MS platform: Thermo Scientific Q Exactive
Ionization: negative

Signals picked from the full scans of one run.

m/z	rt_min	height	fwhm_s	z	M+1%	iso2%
203.056	2.60	4.5e4	2	-	-	-
211.036	2.60	4.4e4	11	-	-	-
165.981	2.60	4.2e4	6	-	-	-
155.046	2.60	4.1e4	5	-	-	-
151.061	2.60	3.4e4	25	-	-	-
335.171	2.60	3.3e4	5	-	-	-
170.082	2.60	3.2e4	28	-	-	-
132.900	2.60	2.9e5	5	-	-	-
99.009	2.60	2.3e5	17	-	-	-
146.082	2.60	2.1e5	5	-	-	-
137.892	2.60	2.0e5	5	-	-	-
124.988	2.60	1.9e5	8	-	-	-
158.847	2.60	1.9e5	9	-	-	-
112.988	2.60	1.7e5	8	-	-	-
166.051	2.60	1.7e5	13	-	-	-
280.076	2.60	1.5e5	4	-	-	-
213.052	2.60	1.0e5	11	-	-	-
152.884	2.60	7.4e4	10	-	-	-
171.831	2.60	7.1e4	6	-	-	-
97.965	2.60	6.7e4	6	-	-	-
250.048	2.60	5.8e4	5	-	-	-
216.088	2.60	5.1e4	5	-	-	-
282.073	2.60	4.8e4	4	-	-	-
130.992	2.60	4.8e4	6	-	-	-
138.890	2.60	4.7e4	4	-	-	-
228.026	2.60	4.7e4	18	-	-	-
248.973	2.60	4.4e4	43	-	-	-
84.022	2.60	4.3e4	16	-	-	-
201.088	2.60	4.1e4	8	-	-	-
195.087	2.60	4.0e4	12	-	-	-
162.982	2.60	3.6e4	28	-	-	-
246.913	2.60	3.5e4	5	-	-	-
307.140	2.60	3.2e4	4	-	-	-
162.020	2.60	2.9e4	27	-	-	-
119.947	2.61	3.3e5	17	-	-	-
389.291	2.61	2.9e5	62	-	-	-
121.944	2.61	1.2e5	16	-	-	-
83.001	2.61	7.1e4	26	-	-	-
279.233	2.61	6.2e4	37	-	-	-
105.961	2.61	5.6e4	180	-	-	-
219.101	2.61	4.7e4	6	-	-	-
252.045	2.61	4.5e4	4	-	-	-
356.915	2.61	3.7e4	17	-	-	-
219.855	2.61	3.3e4	7	-	-	-
271.119	2.61	2.9e4	3	-	-	-
221.852	2.61	2.9e4	7	-	-	-
193.816	2.62	3.4e5	8	-	-	-
186.104	2.62	2.4e5	180	-	-	-
174.839	2.62	1.8e5	5	-	-	-
172.842	2.62	1.8e5	5	-	-	-
171.832	2.62	1.3e5	8	-	-	-
236.005	2.62	1.1e5	29	-	-	-
303.233	2.62	1.1e5	36	-	-	-
157.863	2.62	9.6e4	7	-	-	-
156.866	2.62	7.9e4	8	-	-	-
150.887	2.62	7.8e4	10	-	-	-
269.212	2.62	7.0e4	108	-	-	-
173.829	2.62	6.8e4	6	-	-	-
332.916	2.62	5.6e4	8	-	-	-
151.874	2.62	5.6e4	6	-	-	-
199.715	2.62	3.3e4	5	-	-	-
340.943	2.62	3.2e4	4	-	-	-
282.984	2.62	3.0e4	5	-	-	-
196.811	2.63	1.4e5	7	-	-	-
199.134	2.63	5.6e4	182	-	-	-
176.837	2.63	5.6e4	4	-	-	-
177.845	2.63	5.1e4	11	-	-	-
128.045	2.63	3.6e4	30	-	-	-
76.012	2.63	3.6e4	29	-	-	-
199.896	2.63	3.4e4	7	-	-	-
140.994	2.64	1.9e5	14	-	-	-
233.155	2.64	8.5e4	158	-	-	-
154.869	2.65	1.2e5	8	-	-	-
139.998	2.65	1.1e5	12	-	-	-
417.322	2.65	8.2e4	46	-	-	-
203.799	2.65	5.9e4	8	-	-	-
191.859	2.65	4.7e4	4	-	-	-
242.042	2.65	4.0e4	24	-	-	-
208.845	2.65	3.7e4	7	-	-	-
194.989	2.65	3.1e4	14	-	-	-
142.991	2.66	7.2e4	19	-	-	-
195.899	2.66	6.1e4	7	-	-	-
193.013	2.66	5.0e4	8	-	-	-
266.804	2.66	4.4e4	8	-	-	-
179.842	2.66	4.2e4	11	-	-	-
312.908	2.66	3.7e4	3	-	-	-
141.995	2.66	3.6e4	15	-	-	-
78.919	2.66	3.3e4	20	-	-	-
179.038	2.67	1.1e5	12	-	-	-
268.801	2.67	8.4e4	9	-	-	-
234.976	2.67	7.6e4	30	-	-	-
270.798	2.67	5.3e4	8	-	-	-
253.217	2.67	4.3e4	168	-	-	-
127.001	2.68	2.0e5	25	-	-	-
163.840	2.68	8.9e4	14	-	-	-
127.015	2.69	2.9e4	17	-	-	-
114.031	2.70	4.9e4	11	-	-	-
187.861	2.71	8.7e4	15	-	-	-
97.004	2.71	2.9e4	5	-	-	-
198.976	2.71	2.9e4	11	-	-	-
141.071	2.72	2.6e5	4	-	-	-
80.965	2.73	4.0e4	7	-	-	-
89.052	2.75	8.5e4	9	-	-	-
189.858	2.75	5.5e4	16	-	-	-
111.020	2.76	2.8e5	32	-	-	-
155.010	2.76	1.8e5	8	-	-	-
130.059	2.76	4.9e4	45	-	-	-
299.006	2.76	4.3e4	18	-	-	-
133.031	2.77	7.3e4	11	-	-	-
162.042	2.77	6.4e4	7	-	-	-
584.206	2.77	3.6e4	15	-	-	-
219.077	2.78	8.1e4	14	-	-	-
218.006	2.78	7.0e4	25	-	-	-
305.023	2.78	5.3e4	15	-	-	-
182.921	2.78	3.1e4	14	-	-	-
127.997	2.79	5.1e4	27	-	-	-
187.042	2.79	4.5e4	8	-	-	-
171.027	2.79	4.0e4	12	-	-	-
222.937	2.80	3.8e4	14	-	-	-
120.987	2.81	3.9e4	8	-	-	-
155.874	2.82	2.8e5	21	-	-	-
140.994	2.82	1.1e5	7	-	-	-
202.026	2.82	6.5e4	25	-	-	-
158.989	2.82	4.7e4	27	-	-	-
314.946	2.82	4.0e4	18	-	-	-
157.872	2.83	9.9e4	19	-	-	-
159.869	2.83	3.9e4	17	-	-	-
153.017	2.83	3.7e4	26	-	-	-
115.021	2.84	6.8e4	10	-	-	-
139.020	2.84	3.4e4	30	-	-	-
141.071	2.85	2.5e5	5	-	-	-
179.038	2.85	1.2e5	8	-	-	-
218.208	2.85	6.9e4	7	-	-	-
164.140	2.85	5.6e4	7	-	-	-
83.050	2.85	4.7e4	14	-	-	-
103.025	2.85	4.5e4	16	-	-	-
121.073	2.85	3.4e4	9	-	-	-
140.964	2.86	2.8e5	3	-	-	-
164.042	2.86	5.9e4	19	-	-	-
159.939	2.86	4.4e4	15	-	-	-
232.975	2.86	4.2e4	23	-	-	-
165.038	2.87	1.3e5	17	-	-	-
246.981	2.87	5.9e4	13	-	-	-
157.871	2.87	5.7e4	16	-	-	-
91.031	2.87	5.6e4	5	-	-	-
124.984	2.87	3.0e4	13	-	-	-
168.013	2.87	3.0e4	13	-	-	-
180.924	2.88	1.5e5	17	-	-	-
138.860	2.88	1.0e5	27	-	-	-
143.991	2.88	9.6e4	14	-	-	-
174.992	2.88	7.4e4	26	-	-	-
137.991	2.88	4.8e4	14	-	-	-
141.070	2.89	2.8e5	12	-	-	-
138.988	2.89	1.6e5	20	-	-	-
179.038	2.89	1.3e5	2	-	-	-
218.206	2.89	1.0e5	8	-	-	-
157.994	2.89	3.0e4	17	-	-	-
144.075	2.89	2.9e4	20	-	-	-
160.936	2.90	1.3e5	15	-	-	-
300.106	2.90	8.8e4	8	-	-	-
222.030	2.90	5.5e4	13	-	-	-
220.110	2.90	4.5e4	9	-	-	-
164.984	2.90	4.2e4	16	-	-	-
307.095	2.90	4.0e4	9	-	-	-
263.012	2.90	3.0e4	9	-	-	-
95.050	2.90	2.9e4	13	-	-	-
140.963	2.91	2.8e5	5	-	-	-
88.040	2.91	1.5e5	29	-	-	-
136.862	2.91	1.4e5	31	-	-	-
164.004	2.91	1.2e5	9	-	-	-
218.000	2.91	1.1e5	11	-	-	-
203.023	2.91	7.5e4	27	-	-	-
182.922	2.91	5.2e4	11	-	-	-
181.009	2.91	5.0e4	17	-	-	-
147.066	2.91	4.9e4	28	-	-	-
328.078	2.91	4.7e4	9	-	-	-
437.214	2.91	4.5e4	5	-	-	-
204.971	2.91	4.0e4	13	-	-	-
154.947	2.91	3.8e4	15	-	-	-
246.075	2.92	2.3e5	13	-	-	-
169.087	2.92	1.4e5	195	-	-	-
185.118	2.92	8.7e4	181	-	-	-
156.005	2.92	3.7e4	25	-	-	-
255.981	2.92	3.4e4	2	-	-	-
105.046	2.92	3.1e4	22	-	-	-
151.026	2.93	3.3e5	6	-	-	-
141.071	2.93	2.4e5	4	-	-	-
175.025	2.93	2.2e5	7	-	-	-
218.208	2.93	9.9e4	4	-	-	-
216.088	2.93	6.2e4	16	-	-	-
295.050	2.94	5.7e4	5	-	-	-
216.097	2.94	4.3e4	5	-	-	-
80.917	2.94	3.7e4	20	-	-	-
197.082	2.94	3.2e4	21	-	-	-
260.122	2.94	3.1e4	11	-	-	-
213.113	2.94	2.9e4	24	-	-	-
254.015	2.95	2.5e5	22	-	-	-
79.957	2.95	2.5e5	2	-	-	-
181.966	2.95	1.2e5	6	-	-	-
116.051	2.95	1.1e5	7	-	-	-
218.001	2.95	7.8e4	8	-	-	-
177.092	2.95	4.6e4	140	-	-	-
158.061	2.95	4.3e4	12	-	-	-
165.069	2.95	4.0e4	9	-	-	-
283.972	2.95	4.0e4	5	-	-	-
118.066	2.95	3.7e4	11	-	-	-
83.050	2.95	3.7e4	3	-	-	-
140.964	2.96	2.3e5	7	-	-	-
162.056	2.96	9.8e4	14	-	-	-
253.031	2.96	9.5e4	21	-	-	-
143.916	2.96	7.9e4	22	-	-	-
144.067	2.96	7.2e4	16	-	-	-
285.086	2.96	6.1e4	10	-	-	-
288.014	2.96	4.2e4	6	-	-	-
216.041	2.96	3.3e4	5	-	-	-
127.897	2.97	3.2e5	32	-	-	-
171.103	2.97	2.5e5	195	-	-	-
157.087	2.97	2.3e5	182	-	-	-
130.040	2.97	1.5e5	9	-	-	-
322.069	2.97	1.1e5	7	-	-	-
322.077	2.97	7.8e4	9	-	-	-
82.041	2.97	7.5e4	180	-	-	-
236.974	2.97	5.2e4	4	-	-	-
191.092	2.97	4.3e4	19	-	-	-
120.987	2.97	4.3e4	27	-	-	-
173.118	2.97	3.9e4	93	-	-	-
227.129	2.97	3.5e4	24	-	-	-
142.066	2.97	3.4e4	3	-	-	-
349.187	2.97	3.3e4	18	-	-	-
187.107	2.97	3.3e4	22	-	-	-
123.963	2.98	2.1e5	2	-	-	-
144.045	2.98	1.1e5	15	-	-	-
110.025	2.98	5.2e4	40	-	-	-
182.922	2.98	4.2e4	6	-	-	-
103.957	2.98	4.0e4	13	-	-	-
310.997	2.98	3.8e4	6	-	-	-
250.145	2.98	3.4e4	25	-	-	-
224.803	2.98	3.0e4	15	-	-	-
153.092	2.98	3.0e4	21	-	-	-
287.150	2.98	3.0e4	17	-	-	-
124.052	2.99	3.1e5	2	-	-	-
137.036	2.99	9.0e4	38	-	-	-
165.056	2.99	5.6e4	33	-	-	-
343.118	2.99	4.7e4	4	-	-	-
275.150	2.99	3.6e4	23	-	-	-
384.088	3.00	1.8e5	9	-	-	-
418.001	3.00	5.6e4	10	-	-	-
139.051	3.00	5.0e4	8	-	-	-
456.202	3.00	4.5e4	6	-	-	-
273.000	3.00	4.4e4	13	-	-	-
144.992	3.00	4.2e4	54	-	-	-
531.084	3.00	3.9e4	5	-	-	-
331.176	3.00	3.1e4	25	-	-	-
199.098	3.01	1.7e5	183	-	-	-
319.094	3.01	1.3e5	13	-	-	-
113.025	3.01	1.1e5	69	-	-	-
133.014	3.01	5.5e4	11	-	-	-
227.092	3.01	3.7e4	13	-	-	-
268.997	3.01	3.1e4	4	-	-	-
130.135	3.02	1.7e5	4	-	-	-
74.024	3.02	1.4e5	40	-	-	-
125.061	3.02	5.8e4	44	-	-	-
131.084	3.02	5.4e4	11	-	-	-
116.035	3.03	2.9e5	15	-	-	-
213.077	3.03	7.6e4	78	-	-	-
171.958	3.03	5.1e4	17	-	-	-
229.144	3.03	4.3e4	22	-	-	-
170.046	3.03	3.5e4	10	-	-	-
184.958	3.04	1.6e5	8	-	-	-
173.057	3.04	1.1e5	8	-	-	-
102.020	3.04	1.0e5	35	-	-	-
181.029	3.04	9.9e4	8	-	-	-
199.038	3.04	8.6e4	9	-	-	-
136.040	3.04	6.7e4	73	-	-	-
180.981	3.04	6.5e4	8	-	-	-
145.062	3.04	5.5e4	12	-	-	-
126.020	3.04	5.0e4	12	-	-	-
156.030	3.04	4.5e4	7	-	-	-
201.088	3.04	4.3e4	8	-	-	-
163.061	3.04	4.0e4	18	-	-	-
206.010	3.05	3.2e5	12	-	-	-
171.066	3.05	2.9e5	10	-	-	-
105.019	3.05	2.7e5	9	-	-	-
98.025	3.05	2.1e5	48	-	-	-
144.958	3.05	2.0e5	3	-	-	-
127.077	3.05	1.4e5	11	-	-	-
181.014	3.05	1.4e5	6	-	-	-
203.056	3.05	1.3e5	11	-	-	-
360.071	3.05	1.3e5	6	-	-	-
278.070	3.05	1.3e5	6	-	-	-
349.080	3.05	1.1e5	7	-	-	-
263.113	3.05	1.1e5	5	-	-	-
173.093	3.05	1.1e5	6	-	-	-
108.030	3.05	1.0e5	10	-	-	-
215.056	3.05	9.7e4	8	-	-	-
221.067	3.05	9.2e4	8	-	-	-
114.020	3.05	9.0e4	49	-	-	-
238.088	3.05	8.1e4	8	-	-	-
80.965	3.05	7.2e4	8	-	-	-
168.981	3.05	6.9e4	8	-	-	-
279.094	3.05	6.9e4	5	-	-	-
185.045	3.05	6.2e4	15	-	-	-
215.104	3.05	6.2e4	8	-	-	-
229.108	3.05	6.2e4	18	-	-	-
97.030	3.05	6.0e4	86	-	-	-
229.072	3.05	5.7e4	8	-	-	-
215.067	3.05	5.6e4	6	-	-	-
172.025	3.05	5.0e4	6	-	-	-
152.035	3.05	4.6e4	62	-	-	-
196.073	3.05	4.6e4	10	-	-	-
475.190	3.05	4.6e4	3	-	-	-
299.092	3.05	4.5e4	5	-	-	-
230.103	3.05	4.4e4	7	-	-	-
111.947	3.05	4.3e4	7	-	-	-
245.066	3.05	4.1e4	8	-	-	-
150.039	3.05	3.8e4	5	-	-	-
181.017	3.05	3.7e4	4	-	-	-
163.076	3.05	3.5e4	107	-	-	-
291.109	3.05	3.5e4	5	-	-	-
319.140	3.05	3.5e4	14	-	-	-
243.087	3.05	3.4e4	9	-	-	-
287.114	3.05	3.3e4	16	-	-	-
139.040	3.05	3.2e4	37	-	-	-
130.135	3.06	3.3e5	6	-	-	-
125.007	3.06	3.3e5	8	-	-	-
219.087	3.06	2.2e5	9	-	-	-
252.055	3.06	2.1e5	8	-	-	-
238.039	3.06	2.0e5	8	-	-	-
157.051	3.06	1.8e5	22	-	-	-
144.030	3.06	1.8e5	11	-	-	-
265.083	3.06	1.7e5	6	-	-	-
231.087	3.06	1.7e5	17	-	-	-
114.936	3.06	1.7e5	16	-	-	-
350.109	3.06	1.4e5	8	-	-	-
527.133	3.06	1.0e5	6	-	-	-
200.020	3.06	1.0e5	5	-	-	-
217.108	3.06	9.7e4	19	-	-	-
179.056	3.06	9.3e4	9	-	-	-
149.045	3.06	8.5e4	7	-	-	-
249.098	3.06	8.2e4	8	-	-	-
259.073	3.06	8.2e4	15	-	-	-
250.068	3.06	8.2e4	5	-	-	-
81.953	3.06	7.4e4	7	-	-	-
100.040	3.06	7.4e4	12	-	-	-
183.066	3.06	7.3e4	183	-	-	-
238.091	3.06	6.6e4	9	-	-	-
210.008	3.06	6.2e4	8	-	-	-
235.082	3.06	6.1e4	8	-	-	-
102.056	3.06	5.7e4	66	-	-	-
132.030	3.06	5.6e4	7	-	-	-
157.014	3.06	5.5e4	9	-	-	-
177.040	3.06	5.4e4	14	-	-	-
228.088	3.06	5.2e4	8	-	-	-
247.119	3.06	5.1e4	20	-	-	-
349.038	3.06	4.4e4	8	-	-	-
206.049	3.06	4.3e4	4	-	-	-
182.046	3.06	4.3e4	5	-	-	-
233.067	3.06	4.2e4	6	-	-	-
262.003	3.06	3.9e4	5	-	-	-
215.129	3.06	3.6e4	22	-	-	-
248.023	3.06	3.5e4	5	-	-	-
251.018	3.06	3.0e4	4	-	-	-
201.077	3.07	2.5e5	12	-	-	-
99.006	3.07	1.8e5	21	-	-	-
227.937	3.07	1.5e5	7	-	-	-
125.004	3.07	1.4e5	9	-	-	-
203.092	3.07	1.4e5	15	-	-	-
217.072	3.07	1.3e5	11	-	-	-
201.113	3.07	1.1e5	15	-	-	-
201.040	3.07	9.5e4	7	-	-	-
261.098	3.07	8.0e4	8	-	-	-
199.061	3.07	6.8e4	7	-	-	-
273.098	3.07	4.9e4	9	-	-	-
246.005	3.07	4.9e4	12	-	-	-
250.039	3.07	4.4e4	5	-	-	-
276.055	3.07	4.0e4	6	-	-	-
127.052	3.07	3.8e4	43	-	-	-
171.030	3.07	3.8e4	6	-	-	-
259.082	3.07	3.0e4	6	-	-	-
96.046	3.08	1.7e5	8	-	-	-
106.981	3.08	1.7e5	9	-	-	-
184.025	3.08	1.6e5	6	-	-	-
154.966	3.08	1.3e5	8	-	-	-
94.030	3.08	1.2e5	13	-	-	-
209.012	3.08	7.6e4	7	-	-	-
141.056	3.08	7.0e4	87	-	-	-
247.082	3.08	6.9e4	10	-	-	-
220.028	3.08	6.8e4	7	-	-	-
239.023	3.08	5.2e4	7	-	-	-
207.956	3.08	4.9e4	7	-	-	-
268.050	3.08	4.0e4	6	-	-	-
200.986	3.08	3.8e4	6	-	-	-
217.035	3.08	3.5e4	5	-	-	-
371.020	3.08	3.5e4	7	-	-	-
138.056	3.08	3.4e4	12	-	-	-
164.000	3.08	3.3e4	11	-	-	-
113.036	3.08	3.2e4	20	-	-	-
231.051	3.08	3.1e4	6	-	-	-
144.075	3.08	3.1e4	11	-	-	-
413.080	3.08	3.1e4	3	-	-	-
